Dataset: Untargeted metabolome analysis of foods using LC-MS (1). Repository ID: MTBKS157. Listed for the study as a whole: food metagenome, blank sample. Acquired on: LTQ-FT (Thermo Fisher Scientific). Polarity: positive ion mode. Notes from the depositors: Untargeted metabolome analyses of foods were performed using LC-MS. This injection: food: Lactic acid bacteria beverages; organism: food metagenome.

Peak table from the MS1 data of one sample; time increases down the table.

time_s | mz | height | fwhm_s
4186 | 283.263 | 6.1e3 | 93
4186 | 409.280 | 6.0e3 | 199
4186 | 350.252 | 3.8e3 | 24
4188 | 365.271 | 3.7e3 | 100
4191 | 461.197 | 4.0e3 | 13
4191 | 414.232 | 3.4e3 | 28
4193 | 241.179 | 3.3e3 | 14
4193 | 281.248 | 3.3e3 | 17
4196 | 415.230 | 3.6e3 | 15
4198 | 843.095 | 8.2e3 | 31
4198 | 365.105 | 4.1e3 | 52
4198 | 383.258 | 3.6e3 | 55
4198 | 269.211 | 3.3e3 | 57
4203 | 747.087 | 5.3e3 | 16
4203 | 1122.343 | 5.1e3 | 30
4203 | 345.282 | 3.8e3 | 38
4203 | 436.274 | 3.1e3 | 36
4205 | 518.461 | 4.8e3 | 58
4205 | 351.213 | 3.6e3 | 21
4207 | 1120.603 | 6.6e3 | 32
4209 | 518.835 | 3.9e3 | 104
4211 | 242.034 | 1.7e4 | 19
4211 | 562.950 | 8.9e3 | 101
4214 | 675.746 | 4.7e3 | 30
4217 | 563.832 | 5.5e3 | 127
4217 | 382.279 | 3.6e3 | 48
4217 | 337.223 | 2.9e3 | 32
4220 | 748.636 | 5.2e3 | 25
4220 | 613.688 | 4.3e3 | 35
4222 | 309.205 | 4.0e3 | 50
4222 | 391.250 | 3.8e3 | 66
4225 | 281.247 | 3.6e3 | 84
4228 | 535.838 | 1.0e4 | 16
4228 | 414.045 | 8.9e3 | 15
4228 | 612.645 | 8.0e3 | 30
4228 | 846.066 | 4.0e3 | 20
4228 | 224.011 | 3.8e3 | 35
4231 | 228.195 | 1.8e4 | 30
4231 | 516.972 | 7.1e3 | 152
4231 | 460.360 | 5.2e3 | 43
4231 | 411.198 | 4.1e3 | 51
4233 | 614.739 | 7.7e3 | 25
4235 | 613.807 | 9.8e3 | 36
4235 | 383.203 | 5.9e3 | 93
4235 | 395.222 | 4.8e3 | 133
4235 | 273.188 | 3.5e3 | 20
4235 | 472.267 | 3.1e3 | 25
4240 | 355.229 | 1.4e4 | 426
4240 | 406.259 | 4.8e3 | 25
4240 | 610.557 | 4.7e3 | 40
4240 | 415.230 | 4.2e3 | 27
4240 | 336.238 | 3.6e3 | 45
4242 | 383.261 | 4.1e3 | 99
4245 | 447.216 | 4.6e3 | 109
4245 | 454.243 | 3.7e3 | 24
4250 | 378.284 | 6.9e3 | 87
4250 | 243.177 | 6.1e3 | 55
4250 | 371.225 | 4.3e3 | 165
4252 | 390.266 | 1.6e4 | 264
4252 | 476.285 | 3.0e3 | 23
4255 | 461.196 | 4.3e3 | 72
4255 | 518.463 | 4.1e3 | 20
4257 | 404.282 | 9.7e3 | 116
4257 | 345.282 | 4.6e3 | 61
4257 | 377.289 | 3.3e3 | 40
4257 | 279.158 | 3.2e3 | 50
4260 | 332.279 | 4.0e3 | 41
4263 | 365.272 | 4.7e3 | 86
4263 | 1122.338 | 4.0e3 | 20
4263 | 353.228 | 3.0e3 | 65
4265 | 959.659 | 6.8e3 | 16
4265 | 325.213 | 3.9e3 | 40
4265 | 380.266 | 3.6e3 | 28
4268 | 612.642 | 6.6e3 | 72
4268 | 747.078 | 5.7e3 | 18
4268 | 561.187 | 4.6e3 | 25
4268 | 845.061 | 4.0e3 | 25
4268 | 276.216 | 3.2e3 | 33
4271 | 843.092 | 9.2e3 | 42
4271 | 561.193 | 6.2e3 | 79
4271 | 1127.627 | 5.5e3 | 20
4271 | 293.211 | 4.4e3 | 31
4273 | 673.215 | 6.0e3 | 73
4273 | 360.149 | 3.4e3 | 56
4275 | 561.640 | 3.1e3 | 30
4278 | 406.264 | 4.2e3 | 41
4280 | 313.237 | 5.2e3 | 219
4280 | 347.262 | 3.7e3 | 92
4283 | 390.303 | 4.7e3 | 55
4283 | 350.252 | 3.0e3 | 33
4286 | 343.211 | 3.9e3 | 210
4286 | 613.693 | 3.7e3 | 20
4286 | 414.235 | 3.6e3 | 46
4288 | 436.271 | 4.8e3 | 20
4291 | 962.238 | 8.9e3 | 60
4291 | 394.298 | 8.6e3 | 120
4291 | 964.824 | 7.8e3 | 18
4291 | 361.277 | 4.2e3 | 31
4296 | 967.428 | 6.5e3 | 30
4296 | 563.835 | 4.4e3 | 25
4296 | 325.196 | 3.3e3 | 35
4296 | 441.268 | 3.0e3 | 37
4296 | 367.196 | 2.9e3 | 23
4298 | 445.220 | 5.0e3 | 26
4298 | 329.231 | 3.8e3 | 149
4298 | 241.180 | 3.2e3 | 35
4300 | 458.277 | 6.9e3 | 97
4300 | 415.228 | 3.2e3 | 44
4300 | 309.206 | 3.0e3 | 42
4301 | 429.206 | 8.1e3 | 293
4301 | 431.244 | 6.1e3 | 97
4301 | 295.226 | 5.6e3 | 229
4301 | 363.293 | 3.2e3 | 36
4303 | 376.286 | 1.0e4 | 260
4303 | 327.271 | 1.0e4 | 258
4303 | 360.277 | 6.0e3 | 84
4303 | 397.236 | 4.0e3 | 34
4303 | 839.156 | 4.0e3 | 28
4303 | 351.211 | 3.9e3 | 45
4306 | 365.106 | 3.4e3 | 23
4306 | 342.253 | 3.0e3 | 46
4308 | 375.256 | 4.5e3 | 34
4311 | 385.200 | 6.3e3 | 78
4311 | 381.243 | 5.5e3 | 77
4311 | 381.080 | 3.8e3 | 71
4314 | 283.190 | 3.0e3 | 65
4314 | 279.159 | 3.0e3 | 25
4317 | 250.209 | 5.9e3 | 46
4320 | 344.267 | 4.3e3 | 144
4320 | 380.266 | 4.0e3 | 24
4320 | 328.247 | 3.0e3 | 37
4322 | 266.232 | 2.5e4 | 36
4322 | 271.189 | 6.6e3 | 90
4322 | 365.269 | 3.4e3 | 12
4325 | 280.248 | 7.1e3 | 32
4327 | 249.206 | 3.8e4 | 41
4327 | 373.127 | 9.9e3 | 25
4327 | 794.455 | 5.5e3 | 28
4327 | 448.236 | 5.1e3 | 13
4327 | 518.836 | 4.4e3 | 40
4327 | 287.221 | 4.1e3 | 58
4329 | 795.332 | 2.4e4 | 16
4329 | 799.406 | 6.3e3 | 16
4329 | 385.164 | 6.2e3 | 21
4329 | 285.133 | 5.8e3 | 19
4329 | 498.259 | 5.3e3 | 20
4329 | 750.444 | 4.8e3 | 31
4329 | 472.258 | 3.2e3 | 20
4331 | 811.307 | 7.7e4 | 19
4331 | 425.136 | 5.5e4 | 25
4331 | 409.161 | 4.3e4 | 25
4331 | 500.238 | 1.2e4 | 31
4331 | 267.122 | 8.7e3 | 26
4331 | 612.642 | 7.7e3 | 14
4333 | 432.237 | 4.3e4 | 31
4333 | 471.249 | 5.5e3 | 23
4333 | 102.091 | 2.9e3 | 34
4336 | 517.715 | 7.6e3 | 144
4336 | 387.217 | 6.2e3 | 114
4336 | 241.180 | 3.8e3 | 14
4342 | 257.193 | 3.9e3 | 31
4342 | 342.252 | 3.1e3 | 28
4345 | 359.261 | 1.3e4 | 413
4345 | 360.238 | 7.2e3 | 31
4348 | 429.206 | 6.4e3 | 33
4348 | 332.315 | 5.6e3 | 23
4348 | 345.282 | 4.4e3 | 28
4348 | 381.243 | 4.4e3 | 39
4350 | 351.213 | 4.2e3 | 44
4353 | 390.303 | 4.9e3 | 19
4353 | 406.261 | 3.5e3 | 29
4357 | 364.269 | 2.4e4 | 141
4357 | 341.250 | 1.6e4 | 366
4357 | 378.284 | 6.9e3 | 37
4357 | 376.232 | 4.2e3 | 18
4357 | 445.221 | 4.0e3 | 25
4357 | 318.190 | 3.3e3 | 16
4357 | 309.204 | 3.2e3 | 29
4359 | 369.223 | 7.5e3 | 165
4359 | 385.200 | 7.0e3 | 34
4359 | 362.255 | 4.4e3 | 13
4361 | 343.266 | 1.7e4 | 492
4361 | 346.258 | 1.5e4 | 254
4361 | 361.276 | 4.5e3 | 26
4372 | 311.221 | 1.0e4 | 234
4377 | 413.232 | 1.6e4 | 42
4377 | 373.240 | 1.3e4 | 350
4383 | 673.220 | 3.2e4 | 27
4383 | 675.750 | 3.0e4 | 35
4383 | 610.564 | 2.7e4 | 32
4383 | 1124.121 | 2.5e4 | 20
4383 | 857.130 | 2.5e4 | 32
4383 | 613.692 | 1.9e4 | 42
4383 | 431.241 | 1.1e4 | 45
4386 | 843.094 | 5.1e4 | 27
4386 | 562.951 | 5.0e4 | 29
4386 | 516.972 | 3.9e4 | 27
4386 | 560.319 | 3.8e4 | 29
4386 | 250.661 | 2.7e4 | 22
4386 | 518.461 | 2.2e4 | 32
4386 | 255.558 | 2.1e4 | 27
4386 | 253.050 | 1.7e4 | 27
4389 | 524.138 | 5.4e4 | 25
4389 | 561.193 | 5.4e4 | 27
4389 | 750.205 | 5.3e4 | 29
4389 | 962.241 | 4.6e4 | 29
4389 | 967.407 | 4.6e4 | 34
4389 | 614.736 | 4.3e4 | 27
4389 | 517.714 | 4.1e4 | 27
4389 | 748.639 | 3.5e4 | 19
4389 | 532.123 | 3.5e4 | 16
4389 | 959.676 | 3.4e4 | 22
4389 | 1124.104 | 3.0e4 | 29
4392 | 747.085 | 3.1e4 | 34
4392 | 1127.627 | 2.6e4 | 27
4392 | 563.833 | 2.2e4 | 29
4392 | 253.127 | 2.1e4 | 27
4392 | 518.837 | 2.0e4 | 27
4392 | 253.115 | 1.8e4 | 34
4392 | 253.139 | 1.4e4 | 23
4392 | 253.043 | 1.4e4 | 25
4399 | 615.790 | 1.2e4 | 18
4406 | 460.352 | 1.3e4 | 16
4417 | 612.643 | 9.1e3 | 288
4417 | 327.215 | 4.2e3 | 19
4421 | 610.563 | 5.4e3 | 21
4424 | 325.113 | 8.3e3 | 284
4429 | 387.180 | 8.7e3 | 15
4429 | 271.190 | 3.9e3 | 101
4429 | 427.211 | 3.0e3 | 21
4431 | 287.221 | 3.0e3 | 39
4433 | 355.229 | 1.1e4 | 404
4433 | 748.637 | 5.2e3 | 9
4433 | 966.120 | 4.9e3 | 15
4433 | 325.213 | 4.7e3 | 98
4433 | 847.062 | 4.3e3 | 56
4433 | 328.247 | 3.8e3 | 24
4436 | 404.281 | 5.2e3 | 50
4436 | 383.203 | 4.1e3 | 75
4436 | 395.221 | 3.5e3 | 10
4441 | 342.251 | 3.9e3 | 24
4441 | 394.242 | 3.0e3 | 32
4449 | 415.230 | 4.3e3 | 33
4449 | 269.211 | 4.0e3 | 47
4449 | 283.189 | 3.2e3 | 25
4449 | 371.224 | 3.0e3 | 29
4452 | 403.138 | 1.6e4 | 23
4452 | 614.738 | 7.9e3 | 154
4452 | 396.259 | 4.4e3 | 92
4452 | 329.233 | 4.2e3 | 75
4457 | 1124.118 | 5.6e3 | 12
4457 | 374.259 | 4.0e3 | 75
4459 | 675.750 | 5.0e3 | 35
4462 | 1120.600 | 6.8e3 | 31
4462 | 266.232 | 5.6e3 | 100
4462 | 436.272 | 3.1e3 | 17
4462 | 279.158 | 3.0e3 | 23
4464 | 328.249 | 3.4e3 | 40
4470 | 447.217 | 5.3e3 | 58
4470 | 409.277 | 5.2e3 | 45
4470 | 375.256 | 4.4e3 | 63
4470 | 444.298 | 3.5e3 | 67
4480 | 517.715 | 8.5e3 | 62
4483 | 563.832 | 5.8e3 | 83
4483 | 610.562 | 4.9e3 | 84
4485 | 747.083 | 5.9e3 | 79
4485 | 287.202 | 3.7e3 | 31
4486 | 414.233 | 4.1e3 | 71
4486 | 344.241 | 3.5e3 | 78
4489 | 613.688 | 4.1e3 | 23
4489 | 271.209 | 3.0e3 | 35
4492 | 397.221 | 3.8e3 | 28
4492 | 518.838 | 3.6e3 | 31
4492 | 283.190 | 3.0e3 | 19
4492 | 436.274 | 2.9e3 | 25
4495 | 360.238 | 6.4e3 | 301
4495 | 382.279 | 4.2e3 | 106
4495 | 846.076 | 4.0e3 | 33
4495 | 371.223 | 3.3e3 | 44
4498 | 472.254 | 4.2e3 | 23
4502 | 427.211 | 3.6e3 | 34
4505 | 429.206 | 6.8e3 | 428
4505 | 312.225 | 3.2e3 | 43
4508 | 328.274 | 3.5e3 | 51
4508 | 365.103 | 3.3e3 | 34
4510 | 748.641 | 5.6e3 | 35
4510 | 427.290 | 5.2e3 | 213
4512 | 362.254 | 6.0e3 | 136
4515 | 285.205 | 3.8e3 | 35
4517 | 287.222 | 3.5e3 | 123
4520 | 454.246 | 4.0e3 | 46
4524 | 409.279 | 5.8e3 | 174
4524 | 257.193 | 5.6e3 | 78
4524 | 481.133 | 4.0e3 | 43
4524 | 279.107 | 2.9e3 | 65
4528 | 328.247 | 3.5e3 | 108
4532 | 517.715 | 7.4e3 | 28
4532 | 561.192 | 7.0e3 | 104
4532 | 315.250 | 3.8e3 | 24
4535 | 519.210 | 9.3e3 | 160
4535 | 394.251 | 3.3e3 | 31
4535 | 376.231 | 2.9e3 | 28
4537 | 347.262 | 6.3e3 | 40
4537 | 395.223 | 4.4e3 | 89
4540 | 461.196 | 3.6e3 | 157
4540 | 389.233 | 3.6e3 | 31
4540 | 367.188 | 3.4e3 | 51
4542 | 390.266 | 8.7e3 | 146
4545 | 1120.600 | 6.0e3 | 44
4545 | 959.669 | 5.4e3 | 69
4545 | 316.284 | 3.9e3 | 13
4545 | 397.216 | 3.6e3 | 43
4549 | 312.225 | 3.2e3 | 53
4549 | 375.256 | 2.9e3 | 42
4552 | 613.682 | 4.9e3 | 28
4556 | 472.258 | 3.7e3 | 56
4556 | 382.280 | 3.6e3 | 111
4560 | 367.194 | 4.2e3 | 44
4565 | 832.505 | 7.4e3 | 25
4565 | 563.833 | 5.7e3 | 32
4568 | 317.268 | 5.0e3 | 32
4568 | 387.218 | 4.6e3 | 85
4571 | 675.749 | 5.0e3 | 25
4571 | 414.233 | 3.4e3 | 52
4571 | 441.269 | 2.9e3 | 70
4574 | 788.483 | 9.9e3 | 27
4577 | 788.476 | 1.0e4 | 19
4577 | 449.149 | 6.8e3 | 32
4580 | 613.687 | 4.3e3 | 23
4584 | 392.319 | 2.9e3 | 95
4587 | 744.452 | 1.2e4 | 24
4587 | 360.277 | 1.0e4 | 581
4590 | 750.199 | 7.7e3 | 52
4590 | 677.018 | 6.3e3 | 55
4590 | 444.298 | 3.6e3 | 138
4590 | 207.159 | 2.9e3 | 32
4593 | 610.561 | 5.3e3 | 16
4595 | 343.117 | 3.9e4 | 26
4595 | 281.247 | 4.1e3 | 71
4595 | 502.208 | 3.4e3 | 16
4595 | 404.280 | 3.3e3 | 22
4595 | 360.148 | 3.1e3 | 135
4598 | 700.423 | 1.3e4 | 19
4598 | 747.088 | 5.7e3 | 28
4600 | 518.837 | 3.5e3 | 24
4603 | 472.257 | 4.1e3 | 31
4606 | 876.529 | 1.2e4 | 24
4606 | 748.640 | 5.3e3 | 20
4606 | 376.233 | 3.7e3 | 63
4606 | 365.105 | 2.9e3 | 32
4609 | 325.255 | 3.6e3 | 64
4612 | 656.400 | 7.6e3 | 21
4612 | 535.841 | 6.1e3 | 21
4615 | 613.689 | 3.9e3 | 20
4617 | 832.503 | 2.1e4 | 23
4619 | 610.563 | 4.4e3 | 20
4621 | 612.372 | 6.5e3 | 15
4621 | 351.213 | 4.6e3 | 173
4623 | 804.403 | 6.8e3 | 20
4626 | 328.247 | 4.4e3 | 26
4626 | 397.220 | 3.8e3 | 57
4626 | 414.231 | 3.4e3 | 14
4626 | 427.213 | 3.2e3 | 50
4629 | 788.478 | 3.7e4 | 21
4629 | 560.319 | 6.8e3 | 261
4629 | 255.195 | 5.6e3 | 33
4629 | 1122.351 | 4.7e3 | 23
4629 | 329.232 | 3.8e3 | 102
4632 | 385.199 | 9.2e3 | 401
4632 | 964.816 | 8.8e3 | 21
4632 | 614.739 | 7.8e3 | 98
4638 | 1124.100 | 6.3e3 | 35
4638 | 387.217 | 6.1e3 | 42
4638 | 1125.872 | 5.0e3 | 32
4640 | 327.216 | 4.2e3 | 102
4640 | 279.157 | 2.9e3 | 40
4642 | 744.451 | 4.3e4 | 25
4642 | 369.224 | 9.7e3 | 399
4642 | 727.424 | 9.2e3 | 20
4642 | 673.216 | 5.0e3 | 99
4642 | 518.461 | 4.5e3 | 26
4642 | 409.276 | 4.4e3 | 10
4644 | 675.750 | 4.7e3 | 40
4644 | 279.107 | 3.0e3 | 18
4648 | 613.779 | 9.4e3 | 24
4648 | 365.272 | 8.8e3 | 182
4648 | 397.226 | 4.3e3 | 30
4648 | 316.284 | 4.0e3 | 18
4648 | 846.075 | 3.9e3 | 23
4648 | 379.288 | 3.1e3 | 112
4655 | 700.425 | 4.5e4 | 23
4655 | 357.245 | 1.2e4 | 301
4655 | 683.398 | 8.2e3 | 20
4655 | 750.201 | 7.7e3 | 73
4655 | 312.224 | 4.5e3 | 17
4655 | 371.225 | 3.1e3 | 52
4659 | 391.250 | 4.4e3 | 71
4659 | 441.268 | 3.0e3 | 66
4662 | 402.357 | 1.0e4 | 31
4662 | 287.221 | 4.3e3 | 69
